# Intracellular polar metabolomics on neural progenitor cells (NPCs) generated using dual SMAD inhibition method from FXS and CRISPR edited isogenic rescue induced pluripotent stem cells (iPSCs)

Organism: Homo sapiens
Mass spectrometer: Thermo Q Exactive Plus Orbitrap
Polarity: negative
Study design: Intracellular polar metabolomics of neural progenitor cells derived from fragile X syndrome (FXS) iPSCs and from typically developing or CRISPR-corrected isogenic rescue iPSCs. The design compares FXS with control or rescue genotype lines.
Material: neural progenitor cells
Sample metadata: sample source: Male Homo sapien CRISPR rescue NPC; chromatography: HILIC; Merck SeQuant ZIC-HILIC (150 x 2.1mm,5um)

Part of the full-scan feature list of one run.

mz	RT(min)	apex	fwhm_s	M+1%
137.071	2.46	9.7e4	39	-
226.891	2.48	5.4e5	13	-
118.898	2.48	4.3e5	11	-
156.056	2.48	4.1e5	7	-
196.062	2.48	3.7e5	7	-
201.077	2.48	3.4e5	10	-
174.066	2.48	3.0e5	9	-
230.104	2.48	2.8e5	3	-
191.093	2.48	2.5e5	40	-
142.040	2.48	2.1e5	16	-
243.100	2.48	2.0e5	4	-
122.071	2.48	1.8e5	20	-
182.046	2.48	1.7e5	14	-
162.886	2.48	1.5e5	9	-
226.109	2.48	1.1e5	17	-
178.073	2.48	1.1e5	24	-
218.068	2.48	9.9e4	6	-
122.054	2.48	9.6e4	9	-
143.070	2.48	9.2e4	21	-
231.100	2.48	8.5e4	19	-
265.121	2.48	8.4e4	4	-
231.088	2.48	8.4e4	4	-
220.083	2.48	7.5e4	6	-
281.116	2.48	7.4e4	6	-
326.795	2.48	2.9e5	10	-
166.887	2.50	8.5e5	13	-
172.990	2.50	6.7e5	14	-
324.798	2.50	4.1e5	7	-
92.927	2.50	2.7e5	7	-
148.014	2.50	1.8e5	21	-
118.861	2.50	1.8e5	14	-
94.924	2.50	1.7e5	7	-
322.801	2.50	1.7e5	7	-
336.859	2.50	1.6e5	7	-
224.094	2.50	1.6e5	7	-
328.792	2.50	1.5e5	9	-
108.901	2.50	1.3e5	6	-
172.070	2.50	1.3e5	6	-
118.895	2.50	1.3e5	11	-
172.051	2.50	1.1e5	33	-
135.038	2.50	1.0e5	33	-
162.041	2.50	8.7e4	34	-
282.111	2.50	8.4e4	9	-
144.019	2.50	7.9e4	7	-
296.126	2.50	7.8e4	4	-
188.082	2.50	7.6e4	6	-
334.862	2.53	1.0e5	11	-
100.984	2.55	1.1e5	56	-
90.970	2.55	8.2e4	14	-
147.055	2.58	1.3e5	23	-
218.104	2.58	1.2e5	13	-
162.886	2.58	9.9e4	7	-
116.911	2.60	3.5e5	9	-
80.915	2.60	1.4e5	13	-
151.061	2.60	1.1e5	27	-
180.077	2.60	8.6e4	16	-
101.023	2.62	7.1e5	136	-
149.000	2.62	1.9e5	10	-
137.046	2.62	1.5e5	17	-
187.097	2.62	1.0e5	33	-
116.079	2.62	7.4e4	14	-
171.011	2.65	4.6e5	14	-
140.950	2.65	3.4e5	14	-
104.974	2.65	1.3e5	11	-
185.111	2.65	1.1e5	119	-
78.917	2.65	9.5e4	11	-
142.948	2.67	2.4e5	13	-
234.100	2.67	1.0e5	51	-
180.033	2.69	5.7e5	32	-
74.989	2.69	2.0e5	20	-
94.003	2.72	3.7e5	7	-
104.024	2.72	1.5e5	10	-
115.050	2.72	1.4e5	29	-
220.065	2.72	1.1e5	25	-
84.019	2.72	1.1e5	9	-
121.003	2.72	9.7e4	36	-
201.089	2.72	9.1e4	6	-
119.043	2.72	9.0e4	13	-
371.059	2.72	8.9e4	16	19
154.061	2.72	7.8e4	20	-
90.008	2.74	7.4e5	52	-
76.003	2.74	3.2e5	7	-
147.030	2.74	1.6e5	19	-
98.035	2.74	1.3e5	34	-
97.003	2.74	1.2e5	9	-
94.040	2.74	1.2e5	11	-
92.974	2.74	9.1e4	17	-
93.000	2.74	8.9e4	11	-
106.036	2.74	7.7e4	6	-
100.998	2.77	1.5e5	7	-
199.073	2.77	1.4e5	29	-
212.057	2.77	1.1e5	29	-
215.093	2.77	1.0e5	50	-
117.045	2.77	1.0e5	26	-
108.032	2.77	9.9e4	23	-
190.061	2.77	9.6e4	7	-
122.054	2.77	9.1e4	6	-
189.041	2.77	9.1e4	23	-
170.046	2.77	8.8e4	35	-
218.068	2.77	8.8e4	23	-
218.104	2.77	8.8e4	13	-
197.082	2.77	8.5e4	16	-
158.054	2.77	8.5e4	7	-
121.059	2.77	8.0e4	17	-
123.066	2.77	7.9e4	11	-
127.075	2.77	7.8e4	13	-
169.097	2.79	3.9e5	112	-
155.035	2.79	1.7e5	16	-
115.029	2.79	1.0e5	12	-
139.006	2.81	2.2e5	80	-
279.102	2.81	1.8e5	29	-
154.050	2.81	7.4e4	13	-
115.039	2.84	6.5e5	24	-
210.931	2.84	1.1e5	32	-
126.027	2.84	9.6e4	43	-
233.096	2.86	4.6e5	40	-
115.014	2.86	1.5e5	10	-
204.124	2.86	1.2e5	17	-
149.054	2.86	9.3e4	23	-
155.045	2.86	8.1e4	24	-
106.048	2.86	7.5e4	12	-
135.019	2.89	1.8e5	74	-
139.039	2.89	7.6e4	35	-
100.945	2.91	5.0e5	7	-
182.046	2.91	1.1e5	33	-
155.118	2.91	9.9e4	35	-
104.024	2.93	1.2e5	17	-
158.054	2.93	9.1e4	14	-
96.044	2.93	8.8e4	37	-
144.019	2.93	7.7e4	9	-
140.071	2.93	7.4e4	19	-
216.052	2.93	7.4e4	13	-
120.995	2.96	5.4e5	99	-
138.019	2.96	1.5e5	172	-
79.956	2.96	1.5e5	26	-
106.980	2.98	5.0e5	158	-
339.200	3.01	3.8e5	155	-
209.045	3.01	2.1e5	26	-
188.092	3.01	2.0e5	39	-
148.014	3.01	1.7e5	175	-
364.020	3.01	1.5e5	29	-
143.070	3.01	1.2e5	49	-
148.043	3.01	1.2e5	29	-
201.089	3.01	8.2e4	16	-
112.050	3.03	3.0e5	70	-
190.965	3.03	2.7e5	12	-
197.082	3.03	8.3e4	9	-
235.021	3.03	4.1e5	24	-
120.065	3.05	4.1e5	37	-
97.065	3.05	1.0e5	26	-
130.050	3.05	9.0e4	12	-
131.034	3.08	8.2e5	10	-
144.066	3.10	1.1e5	36	-
192.980	3.10	1.1e5	12	-
298.156	3.10	9.2e4	102	-
277.060	3.13	1.4e5	15	-
117.927	3.13	1.1e5	96	-
116.927	3.15	8.0e5	105	-
125.035	3.15	6.5e5	29	-
135.011	3.15	5.9e5	20	-
241.083	3.15	5.6e5	19	13
126.930	3.15	2.6e5	7	-
95.060	3.15	9.1e4	16	-
148.039	3.15	7.4e4	7	-
352.041	3.15	8.6e4	17	-
297.153	3.17	4.0e5	152	-
265.148	3.17	3.4e5	155	-
126.928	3.17	8.9e4	13	-
128.927	3.20	1.9e5	10	-
136.039	3.20	1.1e5	113	-
154.086	3.20	8.7e4	19	-
238.108	3.22	1.9e5	96	-
99.044	3.22	1.2e5	155	-
108.032	3.22	1.1e5	14	-
197.082	3.22	9.2e4	20	-
178.073	3.22	8.7e4	14	-
190.061	3.22	8.1e4	10	-
128.925	3.22	7.4e4	13	-
128.927	3.25	2.1e5	11	-
312.172	3.25	1.9e5	119	-
118.003	3.25	1.3e5	7	-
117.045	3.25	1.1e5	10	-
172.070	3.25	1.0e5	19	-
132.867	3.25	1.0e5	62	-
152.034	3.25	9.5e4	113	-
212.057	3.25	9.2e4	24	-
111.044	3.25	8.6e4	22	-
149.071	3.25	8.0e4	23	-
72.942	3.25	7.7e4	7	-
94.040	3.25	7.5e4	17	-
126.889	3.27	9.7e4	13	-
94.003	3.29	3.0e5	7	-
76.003	3.29	2.4e5	7	-
188.002	3.29	1.8e5	9	-
233.924	3.29	1.6e5	90	-
97.003	3.29	1.4e5	16	-
98.035	3.29	1.4e5	20	-
136.998	3.29	1.2e5	139	-
170.081	3.29	9.8e4	34	-
136.014	3.29	9.7e4	49	-
92.032	3.29	9.1e4	10	-
158.081	3.32	1.6e5	24	-
84.044	3.32	7.9e4	11	-
189.041	3.32	7.5e4	27	-
115.029	3.34	1.1e5	10	-
357.062	3.34	9.0e4	20	-
124.990	3.37	4.1e5	13	-
146.027	3.37	1.3e5	17	-
186.113	3.37	1.1e5	26	-
125.071	3.37	7.7e4	11	-
194.905	3.39	7.8e5	105	-
220.028	3.39	3.4e5	14	-
174.022	3.39	2.2e5	76	-
96.959	3.39	1.2e5	13	-
153.981	3.44	2.2e5	11	-
162.041	3.44	1.4e5	123	-
183.066	3.46	3.5e5	19	-
248.023	3.46	1.9e5	12	-
140.034	3.46	1.6e5	34	-
340.203	3.46	9.1e4	154	-
204.052	3.46	8.5e4	6	-
158.054	3.49	9.1e4	29	-
139.974	3.49	9.0e4	16	-
219.081	3.51	1.5e5	37	-
111.044	3.51	9.2e4	23	-
97.028	3.53	3.6e5	10	-
286.912	3.53	1.2e5	63	-
129.038	3.53	9.6e4	110	-
154.086	3.53	8.1e4	59	-
173.957	3.56	4.6e5	108	17
117.055	3.56	1.9e5	29	-
302.172	3.56	9.7e4	32	-
174.954	3.58	3.1e5	106	-
154.983	3.58	1.7e5	119	-
171.077	3.58	7.9e4	13	-
87.044	3.63	7.1e5	36	-
203.997	3.63	2.0e5	11	-
194.939	3.63	1.4e5	63	-
127.003	3.63	7.8e4	11	-
126.055	3.65	1.0e5	145	-
231.135	3.65	7.6e4	39	-
133.991	3.68	3.8e5	17	-
76.003	3.70	2.6e5	6	-
93.045	3.70	1.3e5	43	-
97.003	3.70	1.1e5	6	-
180.077	3.70	1.0e5	7	-
135.038	3.70	9.4e4	4	-
146.045	3.70	8.8e4	11	-
218.104	3.70	8.7e4	10	-
115.029	3.70	8.6e4	9	-
178.072	3.70	8.5e4	13	-
229.072	3.70	7.4e4	40	-
114.935	3.70	7.4e4	9	-
195.905	3.72	1.2e5	106	-
122.060	3.72	1.1e5	24	-
76.987	3.72	8.2e4	6	-
79.029	3.72	8.2e4	6	-
191.082	3.75	7.6e5	20	-
150.055	3.75	7.3e5	16	10
228.033	3.75	7.7e4	10	-
138.055	3.77	1.9e5	23	-
95.013	3.77	1.2e5	115	-
272.883	3.77	1.2e5	96	-
210.931	3.77	1.1e5	63	-
156.943	3.80	1.5e5	79	-
207.088	3.80	7.6e4	7	-
166.050	3.82	3.5e5	23	-
239.140	3.82	2.4e5	170	-
126.027	3.82	8.2e4	43	-
104.024	3.82	8.0e4	7	-
133.013	3.84	7.5e5	103	-
171.077	3.84	7.4e4	16	-
100.984	3.87	9.5e4	52	-
164.034	3.87	9.0e4	40	-
145.013	3.89	1.4e5	16	-
139.003	3.89	1.0e5	106	-
149.054	3.92	9.7e4	9	-
127.003	3.92	9.3e4	30	-
94.003	3.96	3.3e5	30	-
136.990	3.96	1.8e5	24	-
179.034	3.96	8.6e4	34	-
139.014	3.96	7.9e4	6	-
84.044	3.99	1.4e5	27	-
123.066	3.99	1.0e5	14	-
234.921	3.99	1.0e5	68	-
252.088	3.99	1.0e5	21	-
116.906	3.99	9.4e4	32	-
139.039	3.99	8.0e4	27	-
112.984	4.01	5.8e5	73	-
120.065	4.01	4.2e5	83	-
114.055	4.01	4.1e5	26	-
335.989	4.01	1.1e5	17	-
365.999	4.01	7.5e4	16	-
76.003	4.04	3.3e5	24	-
155.946	4.04	2.0e5	102	-
187.073	4.04	1.5e5	17	-
100.998	4.04	1.4e5	26	-
115.050	4.04	1.3e5	27	-
149.035	4.04	1.2e5	49	-
96.984	4.04	1.0e5	115	-
154.061	4.04	9.1e4	22	-
197.057	4.04	8.9e4	20	-
106.043	4.04	8.4e4	9	-
149.071	4.04	8.0e4	27	-
187.108	4.06	1.1e5	39	-
194.029	4.06	9.2e4	14	-
293.891	4.06	8.8e4	62	-
208.934	4.08	2.5e5	101	-
119.043	4.08	9.2e4	32	-
96.055	4.11	4.0e5	22	-
134.071	4.11	3.4e5	32	-
188.057	4.11	2.5e5	32	-
89.013	4.11	2.4e5	33	-
178.061	4.11	2.1e5	44	-
135.019	4.11	2.0e5	32	-
98.035	4.11	1.9e5	14	-
151.061	4.11	1.9e5	19	-
177.041	4.11	1.8e5	27	-
155.035	4.11	1.8e5	39	-
104.024	4.11	1.8e5	14	-
169.051	4.11	1.7e5	30	-
97.003	4.11	1.7e5	30	-
108.032	4.11	1.4e5	43	-
94.040	4.11	1.4e5	19	-
185.046	4.11	1.4e5	44	-
122.071	4.11	1.4e5	30	-
137.046	4.11	1.4e5	22	-
84.027	4.11	1.3e5	32	-
137.071	4.11	1.3e5	24	-
218.068	4.11	1.2e5	40	-
213.078	4.11	1.2e5	54	-
141.066	4.11	1.2e5	40	-
79.029	4.11	1.2e5	29	-
178.073	4.11	1.1e5	42	-
95.060	4.11	1.1e5	29	-
172.051	4.11	1.1e5	26	-
158.054	4.11	1.0e5	11	-
197.083	4.11	9.8e4	22	-
136.014	4.11	9.7e4	34	-
135.038	4.11	9.7e4	19	-
141.029	4.11	9.6e4	17	-
163.025	4.11	9.6e4	26	-
190.061	4.11	9.5e4	22	-
125.071	4.11	9.5e4	16	-
187.098	4.11	9.4e4	36	-
204.052	4.11	9.4e4	9	-
187.081	4.11	9.4e4	16	-
249.089	4.11	9.0e4	16	-
180.041	4.11	8.7e4	9	-
216.052	4.11	8.7e4	32	-
160.070	4.11	8.2e4	20	-
146.046	4.11	7.6e4	14	-
92.013	4.11	7.5e4	13	-
214.109	4.11	7.4e4	9	-
93.033	4.13	6.1e5	49	-
180.077	4.13	1.3e5	27	-
212.057	4.13	1.1e5	37	-
96.044	4.13	1.1e5	62	-
123.030	4.13	1.1e5	30	-
126.030	4.13	1.0e5	19	-
149.054	4.13	9.2e4	16	-
165.041	4.13	9.0e4	53	-
207.088	4.13	8.6e4	20	-
84.019	4.13	7.4e4	6	-
310.902	4.16	2.5e5	61	-
90.026	4.16	8.0e4	7	-
292.892	4.16	2.9e5	66	-
217.119	4.18	1.3e5	27	-
174.041	4.20	9.0e4	27	-
186.041	4.20	7.6e4	11	-
201.088	4.23	2.2e5	23	-
189.033	4.23	2.0e5	17	-
306.977	4.23	7.6e4	10	-
305.978	4.25	6.9e5	9	-
287.014	4.25	1.5e5	6	7
115.029	4.25	1.3e5	24	-
383.955	4.25	1.1e5	10	15
134.007	4.27	1.4e5	11	-
94.971	4.30	5.8e5	14	-
105.018	4.30	9.7e4	200	-
94.976	4.30	8.0e4	19	-
139.974	4.30	7.4e4	11	-
112.970	4.32	1.9e5	13	-
373.105	4.32	1.1e5	11	-
249.055	4.35	4.7e5	21	-
155.001	4.35	1.4e5	10	-
150.041	4.35	9.8e4	119	-
95.951	4.35	8.1e4	6	-
126.019	4.37	1.4e5	69	-
96.044	4.37	1.1e5	24	-
330.087	4.37	8.8e4	9	-
160.006	4.37	8.4e4	11	-
121.059	4.37	8.1e4	9	-
106.036	4.37	7.4e4	9	-
218.001	4.39	1.3e5	9	-
218.084	4.39	1.3e5	10	-
153.066	4.39	9.4e4	11	-
122.054	4.39	8.4e4	14	-
456.236	4.39	8.1e4	27	-
218.131	4.39	7.7e4	11	-
